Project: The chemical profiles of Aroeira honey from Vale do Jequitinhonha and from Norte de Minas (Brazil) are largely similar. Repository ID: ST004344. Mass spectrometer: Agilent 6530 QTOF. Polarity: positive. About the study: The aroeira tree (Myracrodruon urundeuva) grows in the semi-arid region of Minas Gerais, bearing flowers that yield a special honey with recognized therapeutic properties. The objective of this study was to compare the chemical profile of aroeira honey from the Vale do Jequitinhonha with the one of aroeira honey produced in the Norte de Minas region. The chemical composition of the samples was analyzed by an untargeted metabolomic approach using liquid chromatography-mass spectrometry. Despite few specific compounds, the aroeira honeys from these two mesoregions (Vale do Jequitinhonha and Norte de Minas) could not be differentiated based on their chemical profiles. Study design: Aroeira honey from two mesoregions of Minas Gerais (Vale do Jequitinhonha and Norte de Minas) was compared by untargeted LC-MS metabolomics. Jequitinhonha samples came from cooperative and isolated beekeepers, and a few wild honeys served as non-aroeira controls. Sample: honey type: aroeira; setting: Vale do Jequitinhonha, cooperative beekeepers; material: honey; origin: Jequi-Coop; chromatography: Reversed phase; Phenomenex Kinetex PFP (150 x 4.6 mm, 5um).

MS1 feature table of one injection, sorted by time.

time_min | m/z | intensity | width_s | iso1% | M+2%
8.41 | 126.969 | 1.4e3 | 14 | - | -
8.41 | 127.072 | 1.2e3 | 11 | - | -
8.42 | 355.186 | 3.8e3 | 4 | 17 | -
8.42 | 179.071 | 1.4e3 | 12 | - | -
8.42 | 279.160 | 1.3e3 | 6 | - | -
8.42 | 201.121 | 1.3e3 | 11 | - | -
8.43 | 400.150 | 1.3e3 | 4 | - | -
8.43 | 349.093 | 1.3e3 | 6 | - | -
8.43 | 357.101 | 1.2e3 | 5 | - | -
8.44 | 283.177 | 1.9e3 | 5 | - | -
8.44 | 289.092 | 1.3e3 | 8 | - | -
8.44 | 334.105 | 1.2e3 | 5 | - | -
8.45 | 507.265 | 1.5e3 | 4 | - | -
8.46 | 499.140 | 2.4e3 | 4 | - | -
8.46 | 304.118 | 2.3e3 | 4 | - | -
8.46 | 135.043 | 2.3e3 | 5 | - | -
8.46 | 310.128 | 1.7e3 | 8 | - | -
8.47 | 225.110 | 2.7e3 | 5 | - | -
8.47 | 499.144 | 2.0e3 | 5 | - | -
8.47 | 376.103 | 1.5e3 | 5 | - | -
8.47 | 170.996 | 1.2e3 | 31 | - | -
8.48 | 109.067 | 1.3e3 | 11 | - | -
8.48 | 136.112 | 1.2e3 | 25 | - | -
8.48 | 387.151 | 1.1e3 | 5 | - | -
8.49 | 137.060 | 2.3e3 | 6 | - | -
8.49 | 365.114 | 1.1e3 | 3 | - | -
8.50 | 261.129 | 2.2e3 | 35 | - | -
8.50 | 333.142 | 1.8e3 | 13 | - | -
8.50 | 116.070 | 1.4e3 | 7 | - | -
8.50 | 337.140 | 1.4e3 | 4 | - | -
8.50 | 151.075 | 1.2e3 | 4 | - | -
8.50 | 294.133 | 1.2e3 | 5 | - | -
8.50 | 287.110 | 2.4e3 | 5 | - | -
8.50 | 265.023 | 1.6e3 | 15 | - | -
8.51 | 211.086 | 2.0e3 | 5 | - | -
8.51 | 244.942 | 2.0e3 | 39 | - | -
8.51 | 342.153 | 1.6e3 | 6 | - | -
8.51 | 245.095 | 1.4e3 | 6 | - | -
8.51 | 265.022 | 1.4e3 | 4 | - | -
8.51 | 264.124 | 1.2e3 | 14 | - | -
8.51 | 161.060 | 1.1e3 | 19 | - | -
8.52 | 439.151 | 1.5e3 | 4 | - | -
8.52 | 326.121 | 1.2e3 | 5 | - | -
8.53 | 325.119 | 3.2e3 | 4 | - | -
8.53 | 171.055 | 1.8e3 | 3 | - | -
8.53 | 149.057 | 1.6e3 | 5 | - | -
8.53 | 128.050 | 1.6e3 | 4 | - | -
8.53 | 241.095 | 1.3e3 | 3 | - | -
8.53 | 171.092 | 1.3e3 | 5 | - | -
8.53 | 214.085 | 1.2e3 | 6 | - | -
8.54 | 169.074 | 3.9e3 | 5 | - | -
8.54 | 324.146 | 3.3e3 | 5 | - | -
8.54 | 241.944 | 2.2e3 | 113 | - | -
8.54 | 210.113 | 1.8e3 | 5 | - | -
8.54 | 214.087 | 1.3e3 | 4 | - | -
8.55 | 169.077 | 3.9e3 | 5 | - | -
8.55 | 234.112 | 1.2e3 | 4 | - | -
8.55 | 135.081 | 1.4e3 | 9 | - | -
8.56 | 107.073 | 4.1e3 | 49 | - | -
8.56 | 320.189 | 1.5e3 | 4 | - | -
8.56 | 348.124 | 1.2e3 | 13 | - | -
8.57 | 161.106 | 4.0e3 | 4 | - | -
8.57 | 113.964 | 2.1e3 | 16 | - | -
8.57 | 126.967 | 1.3e3 | 10 | - | -
8.58 | 479.166 | 2.1e3 | 4 | - | -
8.58 | 200.107 | 1.4e3 | 4 | - | -
8.59 | 447.134 | 3.0e3 | 4 | - | -
8.59 | 116.056 | 2.3e3 | 6 | - | -
8.59 | 311.102 | 1.7e3 | 5 | - | -
8.59 | 294.992 | 1.5e3 | 4 | - | -
8.59 | 365.105 | 1.4e3 | 5 | - | -
8.59 | 551.230 | 1.2e3 | 2 | - | -
8.59 | 469.116 | 1.1e3 | 3 | - | -
8.59 | 341.020 | 1.1e3 | 6 | - | -
8.59 | 399.127 | 1.1e3 | 9 | - | -
8.59 | 217.102 | 1.1e3 | 4 | - | -
8.60 | 161.078 | 1.7e3 | 4 | - | -
8.60 | 349.097 | 1.3e3 | 7 | - | -
8.60 | 435.176 | 1.2e3 | 6 | - | -
8.60 | 509.285 | 1.2e3 | 4 | - | -
8.60 | 368.157 | 1.2e3 | 6 | - | -
8.60 | 465.187 | 5.2e3 | 4 | 27 | -
8.60 | 375.155 | 2.7e3 | 6 | - | -
8.60 | 429.165 | 2.2e3 | 3 | - | -
8.60 | 425.143 | 2.0e3 | 4 | - | -
8.60 | 507.203 | 1.3e3 | 4 | - | -
8.60 | 449.186 | 1.2e3 | 9 | - | -
8.60 | 111.045 | 1.1e3 | 34 | - | -
8.61 | 376.099 | 2.1e3 | 8 | - | -
8.61 | 103.054 | 1.7e3 | 6 | - | -
8.61 | 261.132 | 1.6e3 | 5 | - | -
8.61 | 153.139 | 1.2e3 | 21 | - | -
8.62 | 275.050 | 2.1e3 | 13 | - | -
8.62 | 387.150 | 1.6e3 | 6 | - | -
8.62 | 533.219 | 1.3e3 | 5 | - | -
8.62 | 303.144 | 1.2e3 | 7 | - | -
8.62 | 407.173 | 1.1e3 | 5 | - | -
8.63 | 247.109 | 1.1e3 | 5 | - | -
8.63 | 133.064 | 1.1e3 | 15 | - | -
8.64 | 360.104 | 1.4e3 | 6 | - | -
